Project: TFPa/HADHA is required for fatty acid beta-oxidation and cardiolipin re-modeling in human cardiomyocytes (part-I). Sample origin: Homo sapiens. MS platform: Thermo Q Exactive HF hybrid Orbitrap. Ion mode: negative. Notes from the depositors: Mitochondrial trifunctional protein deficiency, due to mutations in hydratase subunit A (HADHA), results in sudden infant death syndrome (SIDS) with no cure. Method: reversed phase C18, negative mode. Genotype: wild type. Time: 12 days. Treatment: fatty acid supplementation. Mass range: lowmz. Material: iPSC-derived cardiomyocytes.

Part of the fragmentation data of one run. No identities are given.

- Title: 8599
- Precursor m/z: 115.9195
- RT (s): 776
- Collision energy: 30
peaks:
70.9168 8%,
89.0133 50%,
99.9245 15%,
115.9196 100%
END

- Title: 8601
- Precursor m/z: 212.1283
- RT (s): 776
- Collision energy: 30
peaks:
92.0493 27%,
134.0267 5%,
136.0426 22%,
141.0005 30%,
146.0965 45%,
148.1122 100%,
156.0116 20%,
212.1244 8%
END

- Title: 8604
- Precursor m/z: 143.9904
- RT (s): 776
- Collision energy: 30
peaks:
92.0390 66%,
99.9247 100%
END

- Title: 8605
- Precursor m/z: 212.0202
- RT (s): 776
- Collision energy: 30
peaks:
92.0493 28%,
134.0270 6%,
136.0425 25%,
141.0005 35%,
146.0965 49%,
148.1122 100%,
156.0114 23%
END

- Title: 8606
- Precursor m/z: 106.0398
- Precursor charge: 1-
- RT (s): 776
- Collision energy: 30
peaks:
90.0081 3%,
106.0399 100%
END

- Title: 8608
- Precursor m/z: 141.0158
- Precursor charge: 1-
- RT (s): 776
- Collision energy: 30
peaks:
81.4737 45%,
112.1677 44%,
118.0832 42%,
127.0267 48%,
141.0192 100%
END

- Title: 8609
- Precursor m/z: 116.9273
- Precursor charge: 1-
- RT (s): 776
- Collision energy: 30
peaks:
99.9245 23%,
116.9272 100%
END

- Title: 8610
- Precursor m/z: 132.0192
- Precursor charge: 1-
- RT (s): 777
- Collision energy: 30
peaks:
77.0133 62%,
91.0292 100%,
108.0485 25%,
132.0195 32%
END

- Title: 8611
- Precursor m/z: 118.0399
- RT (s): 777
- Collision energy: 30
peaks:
91.0290 54%,
100.9248 87%,
118.0398 100%
END

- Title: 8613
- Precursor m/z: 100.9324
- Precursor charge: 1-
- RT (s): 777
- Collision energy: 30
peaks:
83.9297 1%,
100.9323 100%
END

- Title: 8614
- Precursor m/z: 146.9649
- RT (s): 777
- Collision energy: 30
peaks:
89.9021 100%
END

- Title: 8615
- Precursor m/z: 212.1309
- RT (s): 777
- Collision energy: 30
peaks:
92.0493 30%,
134.0273 5%,
136.0428 22%,
141.0005 33%,
146.0965 48%,
148.1122 100%,
156.0115 21%
END

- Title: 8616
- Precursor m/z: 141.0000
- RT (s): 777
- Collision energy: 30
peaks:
83.3053 100%,
91.7998 96%,
96.0957 97%
END

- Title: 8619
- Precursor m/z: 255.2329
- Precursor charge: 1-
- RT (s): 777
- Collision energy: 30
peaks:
217.5727 1%,
255.2330 100%
END

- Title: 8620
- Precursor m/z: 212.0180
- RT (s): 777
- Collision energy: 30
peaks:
92.0494 30%,
136.0428 24%,
141.0005 29%,
146.0965 49%,
148.1122 100%,
156.0113 21%
END

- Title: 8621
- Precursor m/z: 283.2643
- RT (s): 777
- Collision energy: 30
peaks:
94.9236 1%,
200.8875 1%,
200.9460 4%,
201.0251 1%,
224.9045 1%,
283.2643 100%
END

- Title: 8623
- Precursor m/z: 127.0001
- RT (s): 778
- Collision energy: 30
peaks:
126.9035 100%
END

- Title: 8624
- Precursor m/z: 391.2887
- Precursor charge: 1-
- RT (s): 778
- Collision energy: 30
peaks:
115.9173 47%,
130.1564 55%,
154.0560 61%,
331.2682 100%,
351.9742 56%
END

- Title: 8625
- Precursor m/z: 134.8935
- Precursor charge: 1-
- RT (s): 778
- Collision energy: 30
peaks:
99.9249 1%,
134.8935 100%
END

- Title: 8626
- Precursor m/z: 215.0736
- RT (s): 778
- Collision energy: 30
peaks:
92.0494 1%,
93.0524 1%,
98.8618 1%,
138.0382 2%,
143.9990 2%,
147.0994 5%,
149.1159 11%,
172.0627 1%,
182.8586 2%,
215.0734 100%
END

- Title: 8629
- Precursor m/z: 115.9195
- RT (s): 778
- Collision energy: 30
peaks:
76.9231 10%,
89.0133 76%,
99.9246 21%,
115.9195 100%
END

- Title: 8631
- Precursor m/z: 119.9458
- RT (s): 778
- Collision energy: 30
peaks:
93.8848 100%
END

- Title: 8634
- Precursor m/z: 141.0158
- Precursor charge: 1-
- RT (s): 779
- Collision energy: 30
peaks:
78.9233 60%,
79.5440 57%,
79.8824 59%,
87.1394 61%,
115.4869 62%,
138.3609 58%,
141.0182 100%
END

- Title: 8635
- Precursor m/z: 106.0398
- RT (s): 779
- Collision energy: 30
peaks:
73.3483 3%,
90.3582 4%,
95.9853 3%,
106.0399 100%
END

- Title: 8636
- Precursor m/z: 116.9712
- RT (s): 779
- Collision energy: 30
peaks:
90.0084 4%,
99.9246 100%
END

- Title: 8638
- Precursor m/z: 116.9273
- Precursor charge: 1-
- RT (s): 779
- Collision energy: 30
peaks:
90.0084 1%,
99.9246 22%,
116.9272 100%
END

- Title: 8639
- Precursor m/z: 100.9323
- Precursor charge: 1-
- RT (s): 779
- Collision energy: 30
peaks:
80.5880 1%,
100.9324 100%
END

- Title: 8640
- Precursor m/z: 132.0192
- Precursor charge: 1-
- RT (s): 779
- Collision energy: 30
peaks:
77.0132 100%,
91.0288 74%,
130.1003 19%,
130.1532 20%
END

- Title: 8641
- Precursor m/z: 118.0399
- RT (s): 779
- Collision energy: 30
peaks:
82.0500 7%,
91.0289 49%,
100.9246 100%,
118.0398 98%
END

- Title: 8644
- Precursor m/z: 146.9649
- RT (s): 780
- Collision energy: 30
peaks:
94.6956 78%,
113.4714 100%,
129.5930 88%
END

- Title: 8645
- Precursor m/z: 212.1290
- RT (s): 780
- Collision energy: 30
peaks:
92.0493 26%,
136.0424 20%,
141.0005 30%,
146.0966 46%,
148.1122 100%,
156.0114 19%
END

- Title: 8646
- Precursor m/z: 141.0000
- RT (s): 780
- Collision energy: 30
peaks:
74.8951 100%,
137.1427 88%
END

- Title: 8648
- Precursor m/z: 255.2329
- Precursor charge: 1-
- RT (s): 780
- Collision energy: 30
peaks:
214.0178 2%,
255.2329 100%
END

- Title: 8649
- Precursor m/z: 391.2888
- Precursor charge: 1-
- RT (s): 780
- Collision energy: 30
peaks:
115.7048 54%,
164.6026 53%,
172.2949 50%,
218.7375 100%,
240.7241 68%,
331.2669 87%,
347.5313 54%
END

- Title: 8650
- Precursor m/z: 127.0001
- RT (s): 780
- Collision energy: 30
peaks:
99.1456 100%,
108.0652 88%,
122.3530 96%
END

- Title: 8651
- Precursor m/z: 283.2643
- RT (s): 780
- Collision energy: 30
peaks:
94.9237 1%,
118.9680 1%,
118.9825 1%,
130.0108 1%,
200.9458 3%,
201.0249 2%,
238.1263 1%,
275.0542 1%,
283.2643 100%
END
